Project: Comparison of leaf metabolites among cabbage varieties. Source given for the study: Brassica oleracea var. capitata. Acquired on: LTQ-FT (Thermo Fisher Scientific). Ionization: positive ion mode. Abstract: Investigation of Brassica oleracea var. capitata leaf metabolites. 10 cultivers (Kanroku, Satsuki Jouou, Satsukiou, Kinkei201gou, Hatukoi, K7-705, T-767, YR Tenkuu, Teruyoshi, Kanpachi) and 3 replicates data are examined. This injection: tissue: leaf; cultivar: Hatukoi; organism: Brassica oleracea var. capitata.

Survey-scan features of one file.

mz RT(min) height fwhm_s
466.069 17.19 7.6e3 14
544.014 17.22 3.9e4 18
555.053 17.22 3.7e4 17
1034.445 17.22 3.0e4 18
249.206 17.22 2.1e4 22
957.108 17.22 1.4e4 9
1074.370 17.22 1.4e4 20
198.185 17.22 1.3e4 16
512.064 17.22 9.7e3 14
931.128 17.22 8.7e3 19
483.106 17.26 2.3e4 12
948.209 17.26 1.4e4 7
378.040 17.37 3.6e4 11
810.455 17.37 1.1e4 14
324.207 17.37 8.7e3 35
811.439 17.37 7.8e3 13
142.097 17.40 1.1e4 19
379.029 17.40 9.0e3 57
811.401 17.44 2.7e4 23
811.903 17.44 1.1e4 23
381.035 17.47 2.2e4 36
382.029 17.47 1.7e4 10
541.280 17.47 1.5e4 37
391.284 17.50 1.2e4 31
294.264 17.50 1.1e4 25
469.347 17.50 8.2e3 12
469.353 17.53 4.1e4 27
549.181 17.53 1.5e4 11
249.206 17.53 1.5e4 18
612.290 17.53 8.3e3 33
540.939 17.53 8.1e3 17
819.414 17.58 8.3e3 25
224.186 17.61 1.5e4 20
351.166 17.65 5.8e4 8
402.191 17.65 5.8e4 6
523.217 17.65 4.2e4 8
702.265 17.65 3.0e4 8
493.117 17.65 9.7e3 13
812.418 17.65 9.4e3 58
236.184 17.68 5.8e4 35
380.038 17.71 9.5e3 13
876.259 17.75 2.4e4 11
249.206 17.75 1.6e4 21
626.278 17.75 9.0e3 58
324.206 17.75 8.2e3 17
1146.753 17.86 2.9e4 31
382.029 17.86 1.8e4 20
469.353 17.89 4.6e4 33
531.170 17.89 2.0e4 8
198.185 17.89 1.0e4 29
269.813 17.89 8.7e3 17
224.185 17.92 1.6e4 21
294.264 17.92 1.3e4 35
549.180 17.96 1.1e4 13
539.625 17.96 1.1e4 22
324.206 17.99 1.0e4 14
551.351 18.04 2.2e4 18
249.206 18.04 1.3e4 24
309.997 18.04 1.2e4 56
198.185 18.04 1.1e4 19
1148.759 18.04 8.8e3 24
378.039 18.07 3.9e4 74
540.946 18.07 3.5e4 83
541.281 18.07 1.6e4 21
142.097 18.07 1.1e4 30
834.406 18.07 1.1e4 18
199.029 18.10 1.2e4 77
381.035 18.13 2.6e4 34
539.615 18.13 1.3e4 11
359.752 18.13 9.8e3 16
404.155 18.19 2.4e4 8
1139.651 18.19 1.3e4 59
239.212 18.19 8.4e3 16
386.047 18.22 4.1e4 8
386.041 18.22 3.2e4 8
382.029 18.22 2.1e4 43
1123.599 18.22 8.1e3 14
406.164 18.27 2.0e4 14
224.185 18.27 1.4e4 30
495.114 18.27 1.3e4 28
819.414 18.27 9.0e3 32
493.116 18.30 8.0e3 23
340.110 18.33 3.3e4 7
339.105 18.33 2.7e4 10
298.074 18.33 1.9e4 9
339.100 18.33 1.9e4 9
344.115 18.33 1.3e4 9
551.852 18.36 1.9e4 13
308.000 18.36 1.5e4 18
294.264 18.36 1.4e4 26
458.126 18.39 2.1e4 10
249.206 18.39 1.5e4 18
324.207 18.39 9.8e3 13
441.099 18.42 5.0e4 12
344.116 18.42 3.7e4 8
266.232 18.45 4.3e4 121
406.164 18.49 1.7e4 13
1104.702 18.49 1.1e4 13
223.463 18.49 1.1e4 23
540.925 18.49 7.6e3 22
